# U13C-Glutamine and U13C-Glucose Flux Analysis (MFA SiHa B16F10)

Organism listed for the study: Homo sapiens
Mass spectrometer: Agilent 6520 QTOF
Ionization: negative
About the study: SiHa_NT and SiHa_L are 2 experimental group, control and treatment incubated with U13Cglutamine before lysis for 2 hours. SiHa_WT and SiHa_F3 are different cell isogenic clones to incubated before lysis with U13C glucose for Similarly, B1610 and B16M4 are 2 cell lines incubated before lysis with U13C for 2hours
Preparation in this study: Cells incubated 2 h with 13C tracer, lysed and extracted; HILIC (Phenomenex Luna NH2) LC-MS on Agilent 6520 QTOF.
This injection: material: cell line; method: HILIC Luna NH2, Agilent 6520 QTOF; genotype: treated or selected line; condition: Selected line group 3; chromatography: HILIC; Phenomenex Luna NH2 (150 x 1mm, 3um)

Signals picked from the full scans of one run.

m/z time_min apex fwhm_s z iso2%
423.992 18.61 1.2e3 20 - -
432.266 18.61 1.2e3 37 - -
433.293 18.62 1.7e3 125 - -
193.905 18.62 1.4e3 29 - -
407.023 18.62 1.4e3 27 - -
983.003 18.62 1.3e3 18 - -
116.927 18.64 1.6e3 114 - -
192.070 18.64 1.3e3 55 - -
285.096 18.64 1.3e3 29 - -
255.237 18.64 1.2e3 8 - -
348.839 18.67 2.1e3 23 - -
430.818 18.67 1.1e3 13 - -
272.881 18.69 3.2e3 24 1 -
253.021 18.69 2.7e3 90 - -
271.884 18.69 1.7e3 8 - -
312.891 18.69 1.5e3 14 - -
408.803 18.71 1.2e3 13 - -
177.040 18.72 1.7e3 21 - -
440.875 18.72 1.3e3 17 - -
462.935 18.72 1.2e3 18 - -
250.869 18.76 1.8e3 27 - -
433.288 18.76 1.3e3 12 - -
158.926 18.76 1.3e3 20 - -
424.976 18.77 1.8e3 18 - -
478.908 18.77 1.2e3 22 - -
307.078 18.79 2.3e3 49 - -
445.969 18.79 1.6e3 23 - -
410.020 18.81 2.9e3 19 - -
464.980 18.82 2.6e3 22 - -
191.019 18.82 2.1e3 15 - -
430.026 18.82 1.8e3 10 - -
252.865 18.82 1.7e3 24 - -
255.233 18.84 1.4e3 40 - -
276.868 18.84 1.2e3 12 - -
208.070 18.84 1.2e3 13 - -
468.995 18.86 2.9e3 20 - -
134.047 18.86 2.3e3 21 - -
370.867 18.87 3.8e3 26 - -
368.804 18.87 1.9e3 20 - -
429.032 18.87 1.8e3 15 - -
247.045 18.87 1.4e3 40 - -
541.949 18.87 1.3e3 21 - -
501.933 18.89 2.5e3 18 - -
485.966 18.89 2.4e3 19 - -
465.978 18.89 2.1e3 17 - -
177.039 18.89 1.7e3 27 - -
430.033 18.89 1.4e3 12 - -
637.940 18.89 1.3e3 22 - -
214.914 18.91 3.6e3 30 - -
348.845 18.91 2.1e3 8 - -
318.889 18.91 1.3e3 14 - -
453.021 18.92 1.2e3 19 - -
371.867 18.94 1.2e3 37 - -
469.993 18.96 1.5e3 19 - -
312.894 18.96 1.4e3 7 - -
330.898 18.97 2.8e3 6 - -
330.846 18.97 2.1e3 6 - -
211.914 18.97 2.0e3 76 - -
430.827 18.99 1.5e3 19 - -
286.910 19.01 1.6e3 15 - -
233.046 19.01 1.5e3 33 - -
156.986 19.02 2.8e3 34 - -
230.860 19.04 3.4e3 33 - -
254.959 19.04 2.0e3 49 - -
368.802 19.07 1.9e3 12 - -
208.071 19.07 1.4e3 29 - -
398.858 19.07 1.2e3 22 - -
318.886 19.07 1.2e3 19 - -
276.865 19.07 1.2e3 14 - -
308.886 19.09 1.9e3 14 - -
285.047 19.09 1.9e3 115 - -
176.984 19.11 2.4e3 13 - -
254.890 19.11 2.2e3 33 - -
252.861 19.11 1.4e3 7 - -
310.838 19.12 1.7e3 8 - -
193.903 19.12 1.3e3 54 - -
866.356 19.12 1.3e3 26 - -
193.052 19.16 1.6e3 19 - -
308.083 19.17 1.4e3 8 - -
447.275 19.17 1.3e3 66 - -
312.884 19.19 1.7e3 8 - -
212.911 19.21 4.3e3 301 - -
249.021 19.21 1.9e3 77 - -
146.029 19.24 1.3e3 14 - -
157.123 19.24 1.2e3 49 - -
380.905 19.24 1.1e3 39 - -
330.849 19.26 2.4e3 9 - -
330.845 19.29 2.6e3 36 - -
254.894 19.29 2.0e3 17 - -
271.098 19.29 1.6e3 57 - -
419.090 19.29 1.3e3 22 - -
371.869 19.29 1.2e3 18 - -
705.996 19.31 1.2e3 10 - -
414.867 19.32 1.7e3 10 - -
312.986 19.32 1.5e3 30 - -
312.840 19.32 1.2e3 8 - -
348.839 19.34 1.9e3 14 - -
430.824 19.34 1.9e3 26 - -
252.865 19.34 1.7e3 11 - -
380.013 19.34 1.1e3 23 - -
308.837 19.36 4.5e3 150 - -
196.908 19.37 3.0e3 55 - -
376.027 19.37 1.2e3 8 - -
344.018 19.39 1.7e3 8 - -
193.048 19.41 1.5e3 24 - -
338.988 19.42 2.5e3 19 - -
233.043 19.42 1.9e3 6 - -
374.855 19.42 1.5e3 48 1 -
404.978 19.42 1.3e3 19 - -
312.987 19.44 1.5e3 16 - -
208.934 19.44 1.4e3 25 - -
177.038 19.46 1.6e3 27 - -
384.966 19.46 1.4e3 16 - -
318.890 19.46 1.3e3 11 - -
208.069 19.46 1.3e3 17 - -
265.038 19.46 1.1e3 19 - -
254.959 19.47 2.0e3 10 - -
259.920 19.47 1.7e3 7 - -
354.852 19.47 1.6e3 74 - -
194.904 19.49 4.5e3 18 - -
247.036 19.49 3.2e3 17 - -
288.906 19.49 1.6e3 17 - -
366.990 19.51 4.1e3 21 - -
313.994 19.51 2.3e3 18 - -
518.855 19.51 1.2e3 21 - -
705.992 19.52 3.1e3 7 - -
1041.041 19.52 2.4e3 9 - -
1001.917 19.52 1.9e3 23 - -
424.579 19.52 1.7e3 25 - -
285.097 19.56 1.6e3 54 - -
398.866 19.56 1.5e3 12 - -
380.908 19.56 1.2e3 10 - -
230.860 19.57 3.0e3 74 - -
983.002 19.57 2.9e3 7 - -
196.905 19.57 2.5e3 6 - -
999.922 19.57 2.3e3 8 - -
257.926 19.57 2.1e3 56 - -
272.091 19.57 1.2e3 60 - -
351.951 19.59 1.4e3 25 - -
230.912 19.59 1.2e3 8 - -
353.854 19.59 1.2e3 7 - -
250.873 19.61 1.3e3 14 - -
247.040 19.62 1.9e3 13 - -
372.863 19.62 1.6e3 35 - -
382.549 19.64 1.5e3 7 - -
443.018 19.64 1.2e3 18 - -
214.912 19.66 3.9e3 49 - -
196.909 19.66 2.7e3 6 - -
447.034 19.67 3.0e3 17 - -
479.974 19.67 1.9e3 8 - -
134.936 19.67 1.5e3 7 - -
332.871 19.67 1.4e3 8 - -
432.264 19.67 1.2e3 40 - -
176.982 19.69 2.5e3 154 - -
479.972 19.71 1.8e3 22 - -
230.909 19.71 1.4e3 16 - -
330.849 19.72 2.5e3 7 - -
156.987 19.72 2.2e3 8 - -
414.864 19.72 1.8e3 7 - -
134.934 19.72 1.4e3 34 - -
448.039 19.72 1.2e3 18 - -
272.880 19.74 3.9e3 49 1 -
257.927 19.77 2.4e3 14 - -
350.849 19.77 1.2e3 7 - -
397.865 19.79 2.5e3 37 - -
371.539 19.79 1.9e3 22 - -
371.864 19.79 1.4e3 11 - -
248.972 19.81 2.0e3 55 - -
449.289 19.81 1.5e3 124 - -
196.907 19.82 3.5e3 51 - -
382.551 19.82 2.2e3 27 - -
254.894 19.82 2.0e3 10 - -
390.817 19.84 1.2e3 32 - -
156.985 19.86 2.3e3 17 - -
208.071 19.86 1.3e3 51 - -
174.891 19.87 1.2e3 7 - -
308.840 19.91 3.7e3 31 - -
271.880 19.91 2.1e3 100 - -
288.908 19.91 1.6e3 23 - -
134.937 19.91 1.6e3 24 - -
260.919 19.91 1.5e3 36 - -
271.097 19.91 1.3e3 9 - -
330.847 19.92 2.7e3 21 - -
374.856 19.92 1.8e3 29 - -
350.853 19.92 1.4e3 14 - -
449.294 19.92 1.2e3 13 - -
459.310 19.92 1.2e3 20 - -
432.266 19.96 1.3e3 63 - -
254.900 19.97 2.4e3 12 - -
348.849 19.97 2.1e3 33 - -
308.887 19.97 1.4e3 10 - -
408.825 19.99 1.3e3 17 - -
270.931 20.01 4.2e3 12 - -
490.800 20.01 1.6e3 13 - -
332.863 20.02 1.7e3 6 - -
193.904 20.02 1.4e3 38 - -
252.868 20.02 1.4e3 9 - -
211.916 20.04 1.8e3 15 - -
193.905 20.04 1.4e3 15 - -
192.952 20.06 2.7e3 46 - -
374.856 20.07 1.8e3 5 - -
285.098 20.11 1.8e3 22 - -
174.060 20.12 1.8e3 16 - -
211.914 20.12 1.7e3 50 - -
368.807 20.14 2.1e3 4 - -
120.036 20.14 1.2e3 10 - -
271.882 20.19 2.1e3 21 - -
233.042 20.19 1.7e3 8 - -
177.038 20.21 1.6e3 38 - -
250.874 20.21 1.2e3 7 - -
192.070 20.22 1.3e3 84 - -
252.868 20.24 1.4e3 55 - -
350.850 20.26 1.4e3 8 - -
408.821 20.29 1.6e3 18 - -
449.289 20.29 1.4e3 40 - -
198.956 20.29 1.2e3 9 - -
358.876 20.29 1.2e3 33 - -
253.021 20.32 2.5e3 285 - -
259.922 20.34 2.2e3 78 - -
364.889 20.34 1.7e3 46 - -
275.882 20.34 1.3e3 42 - -
368.804 20.36 1.8e3 15 - -
433.294 20.36 1.6e3 159 - -
332.866 20.36 1.5e3 21 - -
578.817 20.36 1.4e3 21 - -
176.930 20.37 2.7e3 162 - -
285.045 20.37 1.4e3 8 - -
314.881 20.37 1.3e3 8 - -
288.910 20.39 2.0e3 23 - -
552.811 20.39 1.3e3 15 - -
254.960 20.41 1.9e3 17 - -
416.273 20.41 1.3e3 9 - -
275.107 20.42 1.2e3 25 - -
257.925 20.44 2.7e3 40 - -
410.565 20.44 1.8e3 16 - -
175.957 20.44 1.2e3 82 - -
286.912 20.46 3.7e3 78 - -
503.959 20.49 1.7e3 14 - -
541.920 20.49 1.6e3 16 - -
116.929 20.49 1.5e3 21 - -
411.059 20.49 1.2e3 6 - -
541.927 20.51 1.5e3 15 - -
557.887 20.51 1.5e3 22 - -
413.873 20.52 1.9e3 10 - -
233.062 20.52 1.4e3 9 - -
158.929 20.52 1.1e3 14 - -
413.824 20.56 2.1e3 10 - -
285.048 20.56 1.5e3 47 - -
193.052 20.56 1.4e3 25 - -
249.020 20.56 1.3e3 20 - -
208.935 20.57 2.5e3 36 - -
408.819 20.57 1.3e3 18 - -
491.798 20.59 1.5e3 10 - -
285.099 20.59 1.3e3 21 - -
134.934 20.59 1.1e3 52 - -
150.943 20.61 2.0e3 115 - -
285.044 20.61 1.6e3 10 - -
356.846 20.61 1.2e3 74 - -
523.931 20.61 1.2e3 26 - -
309.086 20.61 1.2e3 42 - -
348.852 20.62 2.2e3 15 - -
271.882 20.62 1.9e3 27 - -
270.932 20.64 3.9e3 16 - -
253.019 20.64 2.1e3 8 - -
416.269 20.64 1.4e3 83 - -
295.889 20.64 1.3e3 36 - -
198.959 20.64 1.3e3 8 - -
272.092 20.66 1.7e3 43 - -
542.907 20.67 3.1e3 22 - -
410.018 20.67 2.5e3 20 - -
424.977 20.67 2.2e3 24 - -
484.967 20.67 2.2e3 22 - -
525.934 20.69 4.2e3 22 1 -
440.943 20.69 3.1e3 7 - -
558.873 20.69 2.9e3 20 - -
480.974 20.69 1.9e3 24 - -
271.098 20.69 1.3e3 13 - -
504.944 20.71 4.0e3 22 - -
638.789 20.71 1.7e3 8 - -
444.959 20.71 1.1e3 37 - -
580.851 20.72 2.2e3 15 - -
323.026 20.72 1.2e3 24 - -
489.986 20.74 3.8e3 24 1 -
195.033 20.74 2.1e3 91 - -
264.009 20.74 2.0e3 71 - -
509.973 20.74 1.9e3 5 - -
564.905 20.74 1.5e3 15 - -
198.954 20.74 1.3e3 6 - -
308.080 20.76 3.6e3 89 1 -
276.878 20.76 2.1e3 38 - -
563.889 20.76 1.4e3 15 - -
307.079 20.77 4.4e3 122 - -
483.966 20.77 3.0e3 22 - -
445.967 20.77 1.4e3 17 - -
488.982 20.79 2.5e3 23 - -
485.979 20.79 1.9e3 25 - -
254.960 20.79 1.7e3 19 - -
330.995 20.79 1.5e3 37 - -
404.995 20.79 1.2e3 30 - -
270.931 20.82 3.6e3 42 - -
524.923 20.82 2.3e3 19 - -
174.059 20.82 2.1e3 81 - -
373.861 20.82 1.3e3 17 - -
528.965 20.84 2.1e3 8 - -
509.989 20.84 2.1e3 9 - -
78.960 20.84 2.1e3 22 - -
514.947 20.84 1.5e3 79 - -
296.881 20.84 1.2e3 20 - -
193.903 20.84 1.2e3 78 - -
552.959 20.86 1.5e3 21 - -
134.047 20.86 1.2e3 32 - -
271.095 20.86 1.2e3 19 - -
484.878 20.86 1.1e3 14 - -
587.932 20.87 2.9e3 22 - -
252.923 20.87 1.9e3 34 - -
567.937 20.87 1.3e3 26 - -
529.966 20.87 1.3e3 11 - -
550.766 20.87 1.3e3 47 - -
453.019 20.87 1.2e3 24 - -
196.995 20.87 1.1e3 14 - -
158.926 20.89 3.6e3 32 - -
532.987 20.89 2.2e3 25 1 -
463.977 20.89 2.1e3 23 - -
492.654 20.89 2.1e3 24 - -
345.014 20.89 1.6e3 127 - -
643.920 20.89 1.4e3 22 1 -
661.937 20.89 1.4e3 23 - -
537.812 20.89 1.2e3 8 - -
346.056 20.91 3.9e3 24 - -
295.889 20.91 1.7e3 61 - -
586.918 20.91 1.3e3 19 - -
448.997 20.91 1.2e3 29 - -
276.929 20.91 1.2e3 53 - -
583.955 20.92 2.4e3 21 - -
570.956 20.92 1.7e3 24 - -
717.907 20.92 1.3e3 25 - -
493.159 20.94 1.4e3 12 2 -
700.802 20.94 1.2e3 20 - -
503.998 20.96 2.7e3 23 - -
285.096 20.96 1.3e3 36 - -
658.797 20.96 1.2e3 16 - -
603.909 20.97 4.6e3 22 1 -
546.949 20.97 1.6e3 16 - -
434.975 20.97 1.6e3 16 - -
340.893 20.97 1.2e3 15 - -
529.975 20.97 1.2e3 8 - -
428.029 20.99 1.5e3 23 - -
435.119 20.99 1.2e3 54 - -
544.843 21.01 1.5e3 25 - -
249.017 21.01 1.4e3 12 - -
195.905 21.01 1.3e3 9 - -
236.908 21.01 1.2e3 20 - -
330.898 21.02 3.2e3 154 - -
285.047 21.02 2.1e3 34 - -
196.994 21.04 1.2e3 19 - -
431.915 21.06 3.3e3 22 - -
681.790 21.06 1.3e3 15 - -
362.901 21.06 1.2e3 22 - -
413.859 21.07 3.3e3 20 - -
275.881 21.07 2.1e3 42 - -
319.888 21.07 1.7e3 55 - -
491.800 21.07 1.5e3 13 - -
313.995 21.07 1.2e3 21 - -
265.004 21.07 1.2e3 13 - -
415.936 21.09 1.8e3 17 - -
313.990 21.09 1.1e3 22 - -
436.970 21.11 2.9e3 208 - -
551.819 21.11 1.2e3 11 - -
469.872 21.12 1.5e3 19 - -
351.950 21.14 1.9e3 18 - -
116.926 21.14 1.2e3 7 - -
216.018 21.16 3.4e3 19 - -
254.958 21.16 1.9e3 28 - -
390.958 21.16 1.4e3 33 - -
265.008 21.16 1.1e3 15 - -
356.849 21.16 1.1e3 23 - -
554.817 21.17 1.2e3 37 - -
453.897 21.17 1.1e3 23 - -
176.932 21.19 2.8e3 37 - -
296.883 21.21 1.2e3 15 - -
432.831 21.22 2.1e3 45 - -
271.880 21.22 1.7e3 92 - -
177.033 21.22 1.6e3 57 - -
350.854 21.22 1.4e3 8 - -
368.805 21.24 1.8e3 39 - -
272.881 21.26 4.2e3 139 - -
332.873 21.26 1.4e3 20 - -
198.955 21.26 1.4e3 11 - -
260.920 21.27 2.6e3 78 - -
373.864 21.27 1.3e3 49 - -
285.051 21.29 1.7e3 7 - -
211.914 21.29 1.6e3 39 - -
196.909 21.31 3.0e3 6 - -
487.174 21.31 2.0e3 11 2 -
271.098 21.31 1.2e3 15 - -
390.815 21.32 1.2e3 14 - -
413.858 21.34 3.3e3 13 - -
596.818 21.34 2.3e3 64 - -
350.858 21.34 1.5e3 17 - -
276.926 21.34 1.4e3 34 - -
